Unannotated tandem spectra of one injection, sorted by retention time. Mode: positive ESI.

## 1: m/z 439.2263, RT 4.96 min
151.0529 36; 155.0987 35; 157.0780 36; 164.0765 36; 164.9189 38; 206.2580 32; 221.0995 44; 225.1427 32; 229.0750 46; 283.1612 36; 295.1927 39; 309.1171 38; 313.1755 32; 323.2406 32; 363.2584 39; 375.0515 37; 391.1946 42; 418.7797 61; 425.2439 32; 437.2006 46; 437.2313 46; 439.2226 100

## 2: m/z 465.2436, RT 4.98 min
116.0604 19; 119.0165 16; 193.1167 16; 194.1303 20; 222.1068 17; 251.0314 26; 269.1907 17; 316.1976 17; 325.1577 17; 345.9477 21; 347.1852 17; 364.2148 17; 405.1779 22; 420.3368 17; 421.2105 17; 427.2365 25; 444.1862 20; 447.1990 18; 450.5345 17; 462.2784 20; 462.9034 16; 465.2434 100

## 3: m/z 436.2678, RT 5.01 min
112.1189 38; 125.0981 29; 181.1384 31; 217.0515 41; 226.9738 32; 272.1309 46; 276.1149 33; 283.1641 38; 297.0898 42; 321.1609 42; 323.1256 43; 359.1537 43; 375.1781 37; 379.1672 42; 385.4091 31; 387.2321 30; 393.1411 31; 403.2048 31; 419.2313 30; 419.3005 32; 433.2504 38; 436.2667 100

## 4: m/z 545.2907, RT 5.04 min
125.0958 79; 181.0446 69; 217.1366 60; 230.1422 70; 246.1047 59; 274.9223 60; 279.1526 64; 297.1618 60; 305.1646 64; 353.1252 71; 357.2213 60; 359.1687 63; 382.6944 64; 417.6678 78; 480.4868 63; 498.4941 69; 501.4850 100; 507.4907 66; 510.0002 64; 525.3056 75; 534.1743 58; 543.3474 59

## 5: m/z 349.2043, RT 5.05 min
115.0355 77; 119.0903 65; 183.9701 75; 224.0776 100; 227.0699 73; 245.2157 65; 251.1354 65; 253.1106 77; 273.1400 73; 288.9711 69; 307.1463 83; 329.2077 54; 332.2336 73

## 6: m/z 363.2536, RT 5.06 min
172.1192 62; 185.1978 57; 218.9412 60; 219.1297 49; 223.1377 58; 229.1079 47; 233.0228 68; 237.1394 49; 265.1404 66; 274.7310 57; 275.1667 55; 278.7738 51; 289.1890 44; 303.1203 47; 313.1329 73; 318.2038 48; 323.0793 45; 323.1365 51; 324.0424 57; 328.2838 58; 345.1225 70; 361.2035 100

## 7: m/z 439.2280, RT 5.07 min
101.9056 17; 123.0387 14; 125.0648 17; 127.0783 17; 138.9428 21; 183.1074 14; 185.1166 16; 195.1744 19; 283.0739 16; 323.1474 20; 349.1052 14; 381.2050 20; 399.0674 20; 399.2504 20; 402.2306 24; 403.2451 18; 406.2924 14; 421.2473 16; 436.2312 15; 437.2206 16; 437.2877 16; 439.2333 100

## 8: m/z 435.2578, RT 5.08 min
238.0599 33; 245.1161 33; 263.0736 41; 287.1606 38; 314.2117 44; 323.2118 38; 335.1798 40; 337.1092 44; 351.1685 43; 351.9036 50; 361.1862 38; 364.2946 40; 371.2911 33; 375.2171 32; 377.6615 42; 378.2341 31; 382.1616 45; 383.3258 35; 395.8692 41; 397.1454 36; 399.2403 55; 433.2573 100

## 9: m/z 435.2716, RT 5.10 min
116.9648 28; 177.1267 33; 210.1260 33; 229.0024 18; 233.1139 18; 243.1630 32; 247.1613 18; 263.1025 19; 309.1622 28; 329.0849 23; 341.1517 35; 365.2066 22; 398.2645 32; 415.2756 21; 418.0545 21; 423.0872 18; 433.0235 24; 433.1762 25; 433.2581 60; 433.3027 23; 433.3549 42; 435.2751 100

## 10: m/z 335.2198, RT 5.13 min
109.0944 38; 123.0408 33; 131.1010 30; 136.0186 21; 157.0853 28; 195.0936 25; 224.1073 34; 225.1395 32; 237.0841 28; 250.1144 23; 261.8288 22; 288.2880 23; 289.1402 34; 291.1710 36; 300.1543 25; 305.6725 37; 314.6597 26; 314.7550 22; 322.6500 24; 333.1447 28; 333.2039 48; 335.2172 100

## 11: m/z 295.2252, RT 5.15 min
96.8916 25; 102.9591 42; 121.1013 38; 123.0431 29; 133.0729 32; 135.1126 28; 148.1728 37; 155.1060 34; 167.1037 37; 179.1830 42; 183.0669 36; 197.9369 32; 203.1795 33; 218.2380 44; 239.2436 26; 249.1461 32; 257.2396 55; 277.2143 32; 279.1163 37; 293.1205 29; 293.1690 100; 293.2057 32

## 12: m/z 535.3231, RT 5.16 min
108.8908 24; 166.0684 24; 226.1531 26; 275.1932 22; 309.2114 28; 319.2202 41; 339.1770 26; 347.2297 23; 357.2291 23; 366.1355 31; 387.2129 28; 433.2516 24; 435.2673 27; 436.2395 29; 486.2722 28; 492.1932 24; 504.3172 25; 519.3291 47; 532.2964 24; 533.2321 28; 533.2735 56; 535.3239 100

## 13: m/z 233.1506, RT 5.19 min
105.0313 12; 128.9812 14; 143.9895 9; 148.9685 13; 154.8557 9; 186.9979 13; 191.0972 11; 193.1249 8; 193.9999 12; 199.1146 17; 213.0966 20; 213.1605 13; 224.1134 16; 228.0577 11; 231.0915 12; 233.1487 100

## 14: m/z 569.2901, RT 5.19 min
74.9733 18; 101.9216 17; 208.1400 25; 223.1431 19; 225.0111 17; 251.1228 22; 261.1144 27; 326.1740 18; 337.0469 18; 350.2178 23; 353.1628 16; 407.2717 16; 412.2069 23; 456.0897 20; 457.1955 18; 528.5359 16; 532.3177 17; 534.2757 17; 534.3585 18; 552.3636 17; 567.3141 46; 569.2980 100

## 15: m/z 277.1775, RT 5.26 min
88.8603 12; 105.0701 16; 111.1139 15; 112.0452 14; 123.0364 17; 135.0686 16; 167.0630 14; 179.1056 14; 181.1170 14; 191.0064 15; 217.1924 20; 225.1753 17; 231.0883 16; 247.1518 16; 253.3100 16; 258.1830 15; 269.1448 20; 275.0874 15; 275.1270 16; 275.1684 18; 277.1769 100

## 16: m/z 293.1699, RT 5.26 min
111.0845 72; 123.0364 66; 130.1025 72; 138.9732 66; 158.9643 71; 159.1174 60; 177.1717 90; 183.0991 69; 195.1131 72; 203.0914 100; 209.9529 90; 227.0128 67; 235.1224 83; 236.1595 85; 245.0630 53; 260.2531 81; 276.0984 86; 277.1791 64; 278.2224 74; 286.9816 100; 291.0929 62; 291.1201 74

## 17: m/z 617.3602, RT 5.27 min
209.1692 100; 233.0804 62; 240.9335 89; 277.1710 66; 285.0126 72; 296.1540 72; 301.1655 64; 303.0717 80; 335.1822 85; 359.1915 64; 366.1924 67; 377.1431 93; 395.2118 75; 398.2326 85; 415.2350 80; 420.2141 80; 445.2352 72; 505.7302 69; 555.2206 66; 581.3490 84; 602.3174 95; 615.3375 64

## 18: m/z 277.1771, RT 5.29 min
116.9432 18; 129.0693 8; 135.1148 32; 169.1060 27; 195.9062 17; 211.9841 23; 232.0999 32; 233.1077 21; 236.9339 25; 239.1387 29; 256.9404 8; 259.1337 20; 274.1868 10; 275.1071 16; 275.1500 12; 277.1763 100

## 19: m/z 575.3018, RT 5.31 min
117.0702 55; 143.0714 58; 153.0897 66; 154.1011 52; 204.8593 54; 205.1101 54; 214.1203 58; 227.1223 73; 228.1266 53; 235.1420 53; 256.0765 53; 309.8343 66; 387.1981 100; 402.2101 66; 415.2369 64; 502.1734 57; 521.2852 54; 539.2904 75; 545.9128 59; 556.3203 60; 572.3367 54; 575.2964 73

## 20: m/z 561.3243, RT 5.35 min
149.1264 30; 171.0977 63; 193.0170 30; 213.1077 54; 227.1322 62; 228.1338 49; 336.2107 31; 344.2542 31; 355.2025 73; 370.2272 34; 373.2234 100; 374.2358 30; 387.2352 65; 401.2214 32; 402.2983 32; 415.2334 75; 439.9136 39; 525.3081 55; 526.2986 64; 543.3130 96; 544.3150 47; 559.2951 34

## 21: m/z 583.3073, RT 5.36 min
167.1051 12; 181.0929 20; 207.1363 14; 227.1239 11; 242.0842 19; 259.1659 12; 267.1210 15; 283.1408 13; 285.1639 16; 347.1814 12; 399.2343 16; 426.7182 12; 453.2379 14; 467.2254 12; 502.3701 12; 526.5063 14; 567.0451 13; 567.2821 14; 581.2375 18; 581.3104 12; 581.3576 23; 583.3058 100

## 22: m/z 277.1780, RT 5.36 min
95.0878 16; 144.0947 21; 167.1062 20; 188.1455 18; 202.0773 17; 203.1766 16; 212.2027 15; 214.0652 6; 227.0969 23; 229.9945 14; 234.1209 14; 257.2470 18; 261.1724 13; 275.1535 13; 277.1786 100

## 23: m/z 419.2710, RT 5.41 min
102.0643 73; 150.9426 93; 151.0747 56; 243.0916 87; 245.1409 55; 263.0283 80; 264.3113 49; 292.2078 73; 303.0266 64; 319.1898 84; 320.0811 55; 381.2047 51; 399.2308 58; 400.1294 42; 401.2410 58; 417.2508 100; 417.3304 55

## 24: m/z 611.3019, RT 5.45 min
107.0852 13; 113.8495 8; 125.1028 11; 133.0958 9; 192.9285 11; 195.1382 11; 337.0944 10; 344.0769 9; 350.1918 9; 385.2491 10; 401.2132 11; 411.2377 10; 423.1978 10; 496.8448 10; 520.1138 11; 526.1319 9; 570.6480 9; 588.0664 9; 608.3555 9; 609.2998 8; 609.3412 17; 611.3076 100

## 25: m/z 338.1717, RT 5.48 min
108.8450 47; 191.0339 56; 208.0854 85; 238.1426 51; 239.1234 59; 256.0097 70; 268.9848 49; 281.1081 58; 293.1714 61; 298.9417 49; 299.1241 100; 299.1586 63; 317.2422 71; 318.1433 49; 323.1614 61; 323.2223 61; 331.1750 54; 334.2499 58; 334.2754 44; 336.1849 56; 336.3528 54; 338.1736 63

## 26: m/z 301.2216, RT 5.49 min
111.9399 100; 136.0047 74; 199.0246 58; 199.1201 17; 220.2625 75; 236.0800 89; 240.2388 77; 240.2604 100; 258.1606 92; 264.1592 34; 267.1534 64; 289.1605 47; 299.1964 68

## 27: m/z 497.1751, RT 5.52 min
151.1138 19; 153.0922 16; 219.1619 18; 248.8945 18; 253.1357 16; 266.1198 20; 294.2423 18; 331.2219 12; 335.1966 16; 349.1866 14; 365.7961 22; 379.1748 17; 415.2429 17; 425.2267 15; 451.2439 24; 459.2615 18; 461.3240 22; 479.2266 23; 491.2437 13; 494.0268 18; 494.2865 15; 497.1798 100

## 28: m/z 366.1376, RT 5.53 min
144.9008 8; 193.1330 23; 202.1648 18; 215.0358 22; 243.0232 17; 246.9796 15; 258.2405 19; 267.1956 19; 273.1858 20; 304.0043 17; 307.1530 12; 316.2184 26; 322.1102 14; 349.2796 23; 353.1962 25; 355.7781 9; 363.1970 13; 363.6903 21; 364.0586 11; 364.0927 7; 364.2162 25; 366.1414 100

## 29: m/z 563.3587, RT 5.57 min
221.1201 45; 227.1179 44; 269.1123 45; 298.3504 31; 307.1185 27; 349.1498 44; 360.9932 30; 416.2376 38; 432.2413 39; 433.2722 50; 443.1549 28; 475.2965 51; 487.3041 32; 493.2845 28; 515.1601 58; 525.3471 39; 545.3137 33; 548.3390 45; 550.2422 57; 561.2825 57; 561.3386 100; 561.7966 35

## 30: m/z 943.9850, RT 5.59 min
121.1058 64; 133.9837 76; 191.1414 75; 217.1280 100; 230.1727 83; 231.0644 61; 237.1120 61; 264.0366 68; 327.1347 59; 337.1823 63; 340.0464 81; 340.8800 71; 343.0663 66; 366.1356 68; 367.1188 71; 482.8593 61; 509.3268 59; 532.1987 78; 543.2986 68; 614.2956 80; 637.3979 68; 884.3779 61

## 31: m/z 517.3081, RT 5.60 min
109.0716 71; 129.1328 96; 145.0760 68; 209.1550 71; 226.9471 68; 227.1270 88; 232.1821 71; 261.1114 77; 297.1725 80; 300.1891 68; 305.1649 68; 318.1792 93; 321.2469 70; 363.1711 96; 377.2478 93; 388.2202 93; 409.1862 79; 456.2388 79; 464.7767 93; 498.1992 91; 503.3055 100; 514.7628 70

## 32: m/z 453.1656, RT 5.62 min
171.0763 21; 179.0631 19; 197.0809 18; 285.9073 17; 311.1779 15; 347.1519 27; 351.2095 23; 357.1840 14; 364.2034 22; 389.6646 18; 413.2504 25; 436.2686 17; 438.9333 8; 443.4944 13; 451.2021 20; 451.2839 21; 453.1669 100

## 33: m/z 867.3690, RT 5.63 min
117.0014 6; 149.0686 7; 177.0606 9; 185.1275 6; 189.0503 7; 214.1207 6; 286.1160 6; 386.1093 6; 393.1613 6; 403.1573 7; 437.1905 6; 449.1963 6; 449.2384 7; 451.2698 6; 453.1664 100; 453.3101 6; 454.1691 26; 454.2471 9; 455.1685 16; 463.2460 6; 539.3485 6; 660.7731 7

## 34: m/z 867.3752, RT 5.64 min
184.0688 7; 215.0621 5; 233.0864 5; 275.1005 6; 296.1265 5; 297.9961 6; 362.1510 6; 364.0928 5; 364.1308 6; 402.2701 6; 405.3137 9; 437.1624 7; 450.2553 5; 453.1679 100; 453.2714 6; 454.1675 29; 455.1653 19; 527.1958 6; 617.3323 5; 669.2462 5; 742.2848 7; 864.3318 5

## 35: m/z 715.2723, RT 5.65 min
125.0958 22; 133.0682 31; 137.0581 23; 142.1587 23; 145.0224 26; 171.1152 22; 177.0537 84; 180.0631 32; 189.0884 25; 201.0599 25; 206.1176 24; 267.0948 22; 327.1512 37; 384.6514 23; 401.1093 23; 404.7048 29; 437.1904 100; 521.2334 23; 584.2112 27; 617.3472 22; 700.3487 22; 713.4670 27

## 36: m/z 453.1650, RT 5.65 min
118.9621 15; 157.1002 15; 213.1313 19; 263.1605 15; 275.1863 20; 279.2025 14; 291.1539 14; 308.1934 15; 321.1680 24; 349.1269 19; 360.6866 15; 370.6773 16; 388.8906 18; 414.2621 18; 417.2245 18; 420.2833 14; 437.7285 16; 446.1847 19; 448.4073 14; 450.2341 21; 451.2509 17; 453.1672 100

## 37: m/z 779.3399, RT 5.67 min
168.9844 33; 233.1229 36; 330.2086 28; 361.1896 36; 365.1608 31; 366.1542 42; 388.9848 41; 417.0905 33; 420.1977 33; 437.1935 100; 438.1989 67; 439.2020 32; 475.1226 28; 531.5967 28; 542.2315 34; 551.2460 38; 691.2662 28; 727.4208 31; 736.3752 28; 746.0692 41; 777.3619 33; 777.5006 28

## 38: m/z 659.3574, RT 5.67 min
107.0830 38; 111.0467 50; 119.0881 38; 139.0741 39; 177.0922 38; 225.1185 38; 227.1309 100; 397.2228 40; 421.2305 49; 436.2474 51; 437.1905 58; 454.2443 45; 456.3233 43; 471.2661 62; 502.2538 40; 561.9235 40; 605.3349 61; 613.3580 48; 623.3384 80; 624.3328 48; 625.4161 43; 657.3710 63

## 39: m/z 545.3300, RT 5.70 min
169.1060 74; 172.0669 65; 343.1840 65; 347.2740 100; 348.1759 98; 352.2432 67; 385.2490 61; 480.9757 68; 485.3374 62; 490.7412 94; 498.4697 70; 507.4908 89; 507.9796 61; 508.7695 64; 510.0009 85; 510.2700 88; 517.3214 77; 525.3466 67; 527.3230 68; 529.3272 64; 531.3261 65; 542.3195 68

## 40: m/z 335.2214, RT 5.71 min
111.1118 49; 159.1225 43; 199.9186 33; 208.9276 55; 250.8012 37; 274.2364 56; 277.2970 23; 289.1437 38; 299.1208 39; 303.3040 57; 314.1057 62; 318.2109 41; 332.2227 35; 333.1768 100

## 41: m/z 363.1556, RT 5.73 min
123.0469 36; 158.9568 53; 163.0658 32; 163.9922 15; 173.1391 34; 206.9759 35; 209.8406 54; 222.2669 15; 231.0582 44; 266.9259 42; 272.7093 59; 318.8788 33; 331.1498 59; 331.1752 40; 339.0230 30; 360.3053 18; 361.1067 37; 363.1576 100

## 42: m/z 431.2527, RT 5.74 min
110.1071 42; 179.0631 72; 202.8646 63; 225.1008 56; 226.9500 48; 239.0866 41; 245.0382 51; 260.1537 79; 275.0413 42; 336.9593 51; 340.2188 42; 363.2088 37; 364.2033 40; 365.1307 41; 394.1760 45; 398.2487 51; 398.2924 45; 410.7818 47; 413.1855 53; 420.7244 49; 429.2504 59; 431.2583 100

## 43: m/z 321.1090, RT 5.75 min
97.1092 19; 128.0449 13; 165.0619 12; 177.0924 12; 191.0616 10; 195.0993 13; 200.0806 11; 208.9449 12; 217.1221 10; 218.1292 12; 246.8705 12; 259.2044 11; 263.1641 15; 273.1664 17; 274.3420 12; 278.1329 17; 285.8063 11; 304.1192 12; 308.1518 11; 319.1861 35; 319.2288 15; 321.1107 100

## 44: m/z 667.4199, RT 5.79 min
109.0986 48; 125.0937 52; 155.0911 61; 167.1062 52; 205.1189 61; 305.2031 51; 310.2096 52; 337.1018 100; 337.2005 52; 340.2004 56; 366.1545 56; 389.2718 62; 465.2272 66; 479.2011 58; 488.9575 49; 495.2536 51; 620.4177 53; 629.2634 51; 649.3522 49; 664.3179 59; 665.2891 56; 665.4152 75

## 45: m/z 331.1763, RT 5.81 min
91.0576 98; 124.8311 76; 149.8662 88; 153.0233 93; 195.1298 93; 209.0944 98; 214.0914 83; 251.0628 100; 262.9347 60; 266.0778 79; 289.2316 79; 290.0242 76; 318.8503 79

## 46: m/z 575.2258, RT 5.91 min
90.9342 22; 125.0959 27; 193.0308 21; 261.1094 68; 262.1123 22; 292.2554 27; 309.1726 45; 315.1931 29; 337.1069 100; 338.1042 21; 349.1905 22; 388.1806 21; 416.7004 22; 436.1810 24; 496.3523 22; 522.2766 25; 529.3461 21; 539.3481 23; 554.7657 26; 555.3191 21; 557.3706 26; 573.3237 21

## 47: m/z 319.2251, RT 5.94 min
145.0639 9; 145.9811 9; 153.0234 8; 163.0098 10; 184.1754 11; 205.9977 6; 209.1117 9; 217.0428 9; 234.2427 3; 264.2596 2; 271.0880 7; 275.1270 7; 285.2109 9; 301.2138 12; 303.2035 6; 317.1219 8; 317.3249 18; 319.2225 100

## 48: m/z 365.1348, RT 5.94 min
158.9618 10; 173.0709 6; 177.1585 13; 214.1176 13; 220.0381 16; 248.1166 6; 265.1663 10; 269.1253 13; 289.1471 16; 295.1992 11; 309.1902 11; 318.8361 15; 319.1560 13; 323.1151 9; 347.1925 10; 347.2519 6; 349.3319 4; 362.9432 9; 363.2087 13; 365.1371 100

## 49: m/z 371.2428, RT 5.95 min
127.1111 22; 149.1362 34; 171.1011 16; 190.1547 23; 223.0331 16; 231.1217 17; 232.1213 24; 235.0018 17; 246.1579 19; 261.1144 22; 289.1234 17; 301.1000 24; 328.1577 17; 329.6592 9; 329.7279 11; 340.6961 34; 355.0617 22; 369.2840 12; 369.3223 23; 371.2443 100

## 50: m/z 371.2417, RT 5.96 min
109.1131 21; 127.1119 15; 132.9214 17; 135.1126 19; 149.0171 13; 149.0608 19; 171.1024 26; 189.1162 14; 227.0579 23; 227.1269 21; 245.0756 14; 292.7355 22; 301.1898 17; 301.2417 16; 304.0844 17; 313.2211 16; 330.1980 22; 353.2564 13; 355.0730 18; 355.1443 14; 360.2562 16; 371.2426 100

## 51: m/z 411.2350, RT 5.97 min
88.0125 11; 105.0334 14; 125.0959 12; 165.1207 8; 192.1305 12; 227.0669 8; 230.8465 10; 235.1270 12; 247.1582 10; 251.0377 8; 263.7293 11; 291.7556 8; 310.2271 8; 311.1182 14; 318.1293 8; 318.9357 11; 378.3424 11; 386.8134 10; 404.4290 8; 407.2075 15; 409.2792 9; 411.2345 100

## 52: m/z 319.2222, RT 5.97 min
113.0546 24; 151.0821 31; 165.0875 28; 181.1626 30; 189.1707 36; 190.9323 27; 231.1369 33; 268.1761 34; 273.1269 22; 273.2256 23; 279.1396 22; 301.2039 22; 316.3108 8; 317.1361 23; 317.1645 22; 317.3098 19; 319.2228 100

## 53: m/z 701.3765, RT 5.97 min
116.0625 19; 122.0977 17; 184.0701 17; 209.0862 18; 223.1550 13; 275.1304 21; 277.1446 20; 293.2159 16; 319.0957 17; 319.2237 14; 359.2746 13; 370.2332 17; 417.2696 15; 457.2893 13; 483.2528 17; 539.3262 35; 540.3269 14; 607.3104 13; 645.3112 14; 665.3599 13; 681.3547 14; 701.3671 100

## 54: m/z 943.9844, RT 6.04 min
161.0969 25; 193.1138 30; 224.9812 26; 349.0901 32; 359.1387 47; 459.2064 31; 491.3235 32; 523.9929 32; 581.3622 26; 616.3737 30; 631.4268 35; 631.9921 29; 632.8480 38; 694.2787 41; 709.2789 26; 780.3005 28; 831.4558 31; 940.2612 36; 940.5292 33; 940.5908 39; 942.3801 34; 943.9879 100

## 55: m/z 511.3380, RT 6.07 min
91.9067 23; 107.0501 29; 109.1047 24; 117.0896 26; 183.0964 26; 227.1058 23; 230.1060 23; 231.1307 21; 357.1273 21; 358.2076 22; 370.2215 22; 371.2486 30; 390.2892 21; 397.1252 25; 408.1396 25; 408.6706 26; 419.2802 21; 424.2096 24; 447.8554 22; 455.3503 30; 491.3013 21; 511.3390 100

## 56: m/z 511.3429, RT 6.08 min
143.0786 32; 158.0872 31; 163.1064 30; 169.1268 32; 180.0819 32; 181.0598 36; 295.2129 29; 298.2127 30; 327.1812 32; 337.0943 45; 341.1297 34; 355.2004 29; 381.2164 33; 386.7350 32; 389.1734 30; 437.2874 29; 455.7114 30; 471.0361 36; 499.7664 34; 508.2782 45; 509.3213 42; 511.3395 100

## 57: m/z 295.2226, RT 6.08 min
101.0554 26; 108.0864 24; 123.1203 25; 147.1194 29; 151.1114 22; 184.8701 8; 206.9901 34; 207.0102 13; 211.1746 14; 213.0704 26; 226.9589 7; 239.2373 27; 243.2282 23; 251.0786 38; 255.1984 22; 257.2405 18; 277.9071 18; 279.2259 19; 291.0827 29; 293.1679 43; 293.2139 30; 295.2227 100

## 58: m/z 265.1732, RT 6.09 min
98.9497 19; 124.1272 91; 131.0418 61; 137.0908 63; 153.1219 76; 155.0836 93; 162.0355 76; 179.0018 57; 189.0940 76; 206.1720 98; 244.0856 100; 248.7534 17; 249.1825 94; 263.1292 89; 263.2047 80; 263.2387 91

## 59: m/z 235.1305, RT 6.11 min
83.0578 34; 137.0793 36; 219.1318 46; 233.0737 73; 233.1003 54; 235.1285 100

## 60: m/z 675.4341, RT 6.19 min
118.1256 60; 153.0972 71; 249.0673 57; 289.1469 57; 337.1009 57; 366.1389 100; 439.2873 57; 471.1137 62; 477.3116 88; 483.3049 79; 484.3600 58; 491.3144 61; 522.7041 67; 534.3306 78; 559.6282 57; 584.3699 62; 589.1960 65; 628.4044 60; 638.6238 71; 656.3594 75; 672.4342 72; 673.4144 58

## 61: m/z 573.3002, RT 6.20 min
123.1136 27; 136.1184 33; 195.0741 23; 263.1283 31; 271.1206 26; 279.1793 31; 311.1777 29; 313.2279 24; 313.2738 100; 337.2112 29; 360.2257 22; 371.2409 27; 387.2047 29; 399.2421 28; 449.2971 28; 517.3485 24; 537.2788 28; 538.2901 24; 540.3007 25; 555.8398 33; 557.3188 26; 571.3184 27

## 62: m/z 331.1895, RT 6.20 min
117.0745 69; 163.0758 80; 208.8930 12; 211.1948 100; 222.1570 94; 233.0835 88; 245.7863 65; 264.1851 82; 269.1317 53; 277.2472 63; 284.1396 75; 290.1496 96; 311.7713 12; 312.3303 33; 313.2138 73; 313.2526 96; 329.1714 35; 329.2220 37; 329.3123 84

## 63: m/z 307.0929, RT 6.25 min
105.0327 32; 105.0641 16; 134.1036 18; 137.1376 18; 163.0757 66; 164.0739 14; 165.0058 22; 165.0902 16; 171.1207 18; 190.7812 20; 199.0334 18; 243.0547 15; 245.1911 14; 252.8196 17; 264.1919 14; 268.9167 16; 282.1874 15; 289.1812 17; 291.1905 42; 292.1979 15; 305.1620 19; 307.0926 100

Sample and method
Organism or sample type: Homo sapiens
Instrument: maXis
Material: skin swab
Title: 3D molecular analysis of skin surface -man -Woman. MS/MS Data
